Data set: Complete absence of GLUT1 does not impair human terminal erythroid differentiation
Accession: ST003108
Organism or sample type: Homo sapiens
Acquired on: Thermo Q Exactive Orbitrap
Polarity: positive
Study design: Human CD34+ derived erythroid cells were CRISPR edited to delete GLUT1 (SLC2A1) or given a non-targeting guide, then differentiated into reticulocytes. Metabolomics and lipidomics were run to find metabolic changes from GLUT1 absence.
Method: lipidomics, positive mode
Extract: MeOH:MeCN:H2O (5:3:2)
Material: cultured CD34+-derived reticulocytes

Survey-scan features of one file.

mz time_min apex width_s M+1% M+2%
283.2263 1.62 3.6e4 31 - -
267.1226 1.64 6.5e4 9 - -
570.3556 1.64 3.4e4 9 - -
746.5620 1.64 2.6e4 8 - -
199.1805 1.64 2.2e4 83 - -
141.0910 1.64 1.7e4 21 - -
548.3176 1.66 1.2e5 5 - -
702.3993 1.66 4.1e4 13 - -
221.1235 1.66 2.3e4 44 - -
907.2596 1.66 2.0e4 60 - -
415.3207 1.68 1.0e5 10 - -
658.5096 1.68 5.7e4 13 - -
369.1248 1.68 4.2e4 26 - -
562.3227 1.68 3.7e4 9 - -
408.3621 1.68 3.1e4 17 - -
828.5376 1.68 3.0e4 7 - -
831.5559 1.68 3.0e4 13 - -
325.2737 1.68 2.6e4 5 - -
302.3053 1.70 1.2e5 5 - -
543.3083 1.70 1.1e5 10 - -
402.3577 1.70 1.1e5 7 - -
463.3168 1.70 6.4e4 18 - -
702.5358 1.70 3.9e4 13 - -
445.2918 1.70 3.1e4 13 - -
1177.2107 1.70 2.9e4 76 - -
257.2666 1.70 2.7e4 12 - -
283.1750 1.70 2.5e4 55 - -
630.1957 1.70 2.2e4 35 - -
614.1603 1.70 1.9e4 17 - -
311.1853 1.70 1.9e4 9 - -
813.5203 1.73 9.9e4 5 - -
363.3104 1.73 7.7e4 7 - -
680.3764 1.73 6.9e4 4 - -
750.5256 1.73 5.0e4 5 - -
285.2424 1.73 3.5e4 43 - -
263.1341 1.73 2.7e4 94 - -
251.1853 1.73 2.2e4 30 - -
267.2318 1.73 2.0e4 42 - -
570.4575 1.75 1.4e5 13 31 -
706.4519 1.75 1.2e5 10 45 -
380.3369 1.75 6.8e4 7 - -
391.3203 1.75 6.0e4 8 - -
474.2696 1.75 2.7e4 13 - -
659.5126 1.75 2.1e4 9 - -
228.1595 1.75 2.1e4 64 - -
620.3919 1.77 1.0e5 4 - -
339.2894 1.77 9.8e4 7 - -
614.4835 1.77 8.9e4 13 42 -
692.4483 1.77 5.1e4 9 - -
762.4567 1.77 4.1e4 5 - -
503.3337 1.77 2.7e4 8 - -
1119.2416 1.77 2.2e4 14 - -
277.2162 1.77 2.2e4 7 - -
286.3103 1.79 6.3e4 5 - -
311.1042 1.79 4.9e4 9 - -
620.4284 1.79 4.6e4 14 - -
346.3315 1.79 4.1e4 7 - -
278.1794 1.79 3.7e4 129 - -
421.2247 1.79 3.3e4 9 - -
267.1593 1.79 2.1e4 33 - -
747.4787 1.81 1.2e5 9 49 -
720.4075 1.81 3.0e4 12 - -
412.3899 1.83 1.2e5 8 - -
445.1202 1.83 1.2e5 4 - -
634.4080 1.83 1.1e5 5 43 -
303.2319 1.83 8.3e4 5 - -
508.3042 1.83 7.6e4 10 - -
372.1012 1.83 6.7e4 13 - -
664.3823 1.83 6.6e4 5 - -
373.0976 1.83 3.9e4 7 - -
459.3069 1.83 2.8e4 30 - -
731.4843 1.86 1.4e5 5 - -
583.3773 1.86 1.2e5 5 71 -
548.3714 1.86 1.2e5 5 - -
408.2874 1.86 7.4e4 20 29 -
532.3354 1.86 7.3e4 5 - -
377.3262 1.86 4.6e4 17 - -
648.4229 1.86 4.6e4 5 - -
250.0863 1.86 4.4e4 5 - -
986.2345 1.86 2.5e4 12 - -
429.2601 1.86 2.2e4 12 - -
300.2898 1.88 1.3e5 5 - -
410.3742 1.88 1.2e5 5 - -
421.2712 1.88 9.2e4 5 - -
394.3529 1.88 8.8e4 13 - -
352.3210 1.88 8.7e4 5 - -
308.0911 1.88 7.0e4 7 - -
764.5448 1.88 6.8e4 5 - -
399.3086 1.88 2.6e4 8 - -
401.3419 1.88 2.5e4 9 - -
506.3614 1.90 1.2e5 10 - -
491.2934 1.90 1.1e5 8 - -
628.4993 1.90 9.9e4 7 - -
606.4132 1.90 9.4e4 5 - -
672.5255 1.90 6.8e4 7 - -
498.4379 1.90 3.3e4 5 - -
223.1694 1.90 2.4e4 68 - -
415.2812 1.90 2.3e4 13 - -
494.3604 1.92 1.2e5 7 - -
420.3320 1.92 9.0e4 13 - -
662.4391 1.92 8.8e4 9 45 -
536.3713 1.92 6.8e4 8 - -
171.1379 1.92 4.6e4 22 - -
461.3588 1.92 4.0e4 9 - -
632.4724 1.92 3.8e4 7 - -
606.3779 1.92 3.2e4 5 - -
333.2998 1.92 2.8e4 14 - -
405.2612 1.92 2.5e4 8 - -
584.4729 1.94 1.4e5 8 36 -
399.3256 1.94 1.1e5 6 - -
634.4449 1.94 1.0e5 9 - -
564.3663 1.94 5.2e4 5 - -
588.4461 1.94 4.5e4 6 - -
170.1651 1.94 2.3e4 7 - -
417.3359 1.97 1.1e5 10 - -
820.5667 1.97 4.3e4 21 - -
216.0278 1.97 3.2e4 90 - -
305.2474 1.97 2.8e4 7 - -
916.5905 1.97 2.3e4 6 - -
312.3621 1.99 1.3e5 5 - -
636.4590 1.99 7.5e4 8 - -
544.4212 1.99 3.8e4 6 - -
145.1336 1.99 2.9e4 112 - -
211.1441 1.99 2.9e4 81 - -
263.2368 1.99 2.5e4 17 - -
780.5689 1.99 2.4e4 5 - -
229.1436 1.99 2.3e4 68 - -
195.1019 1.99 2.2e4 21 - -
430.3895 2.01 1.2e5 5 - -
794.5543 2.01 1.1e5 9 42 -
439.3416 2.01 1.0e5 5 - -
497.3958 2.01 9.7e4 4 - -
804.5371 2.01 7.4e4 9 - -
846.5478 2.01 6.5e4 13 44 -
864.5569 2.01 4.7e4 10 - -
277.2160 2.01 4.1e4 9 - -
1117.2432 2.01 4.0e4 104 - -
237.1848 2.01 3.6e4 115 - -
134.1176 2.01 3.5e4 138 - -
263.1596 2.01 3.2e4 63 - -
200.0958 2.01 3.0e4 83 - -
982.2780 2.01 2.7e4 106 - -
500.3954 2.01 2.7e4 6 - -
246.2063 2.01 2.3e4 12 - -
848.5634 2.03 1.4e5 9 47 -
501.3321 2.03 9.7e4 8 51 -
452.3130 2.03 9.3e4 5 - -
353.3412 2.03 6.4e4 10 - -
648.4585 2.03 4.8e4 5 - -
844.5320 2.03 3.8e4 10 - -
493.3628 2.03 3.7e4 12 - -
143.0552 2.03 2.8e4 98 - -
704.2115 2.03 2.7e4 29 - -
161.0143 2.03 2.6e4 64 - -
676.2345 2.03 2.3e4 21 - -
408.3685 2.05 1.3e5 6 - -
219.1743 2.05 8.7e4 6 - -
734.4956 2.05 6.7e4 9 - -
828.5375 2.05 6.6e4 18 56 -
714.4749 2.05 6.0e4 8 - -
341.1748 2.05 4.9e4 10 - -
918.6057 2.05 4.8e4 14 - -
413.3239 2.05 4.3e4 5 - -
702.4696 2.05 4.1e4 16 - -
700.4535 2.05 3.9e4 8 - -
193.1223 2.05 2.9e4 55 - -
221.1235 2.05 2.6e4 22 - -
220.0276 2.05 2.4e4 18 - -
376.3185 2.07 1.1e5 7 - -
319.2996 2.07 6.4e4 5 - -
385.3786 2.07 6.2e4 7 - -
212.2008 2.07 4.5e4 5 - -
688.4543 2.07 3.8e4 8 - -
491.3491 2.07 2.3e4 13 - -
313.2736 2.09 1.2e5 13 - -
431.0682 2.09 1.1e5 8 - -
353.2664 2.09 9.6e4 5 - -
355.0698 2.09 6.9e4 7 - -
331.2843 2.09 5.8e4 5 - -
282.2792 2.12 1.4e5 5 - -
793.5774 2.12 1.0e5 5 - -
258.0636 2.12 2.0e4 8 - -
717.5540 2.14 9.2e4 5 - -
349.2374 2.14 4.3e4 8 - -
852.5917 2.14 3.5e4 14 - -
864.5946 2.14 3.1e4 10 - -
854.5528 2.14 3.0e4 21 - -
715.5384 2.16 1.0e5 5 - -
592.3974 2.16 7.0e4 14 - -
407.3152 2.16 5.6e4 12 - -
890.5741 2.16 3.5e4 25 - -
265.2526 2.16 3.0e4 13 - -
1176.2109 2.16 2.1e4 11 - -
892.5903 2.18 8.2e4 11 50 -
786.5275 2.18 7.0e4 7 37 -
920.6211 2.18 5.2e4 9 65 -
821.5709 2.18 2.2e4 12 - -
706.5017 2.20 1.2e5 7 - -
776.5428 2.20 8.8e4 12 46 -
874.5807 2.20 8.4e4 21 58 -
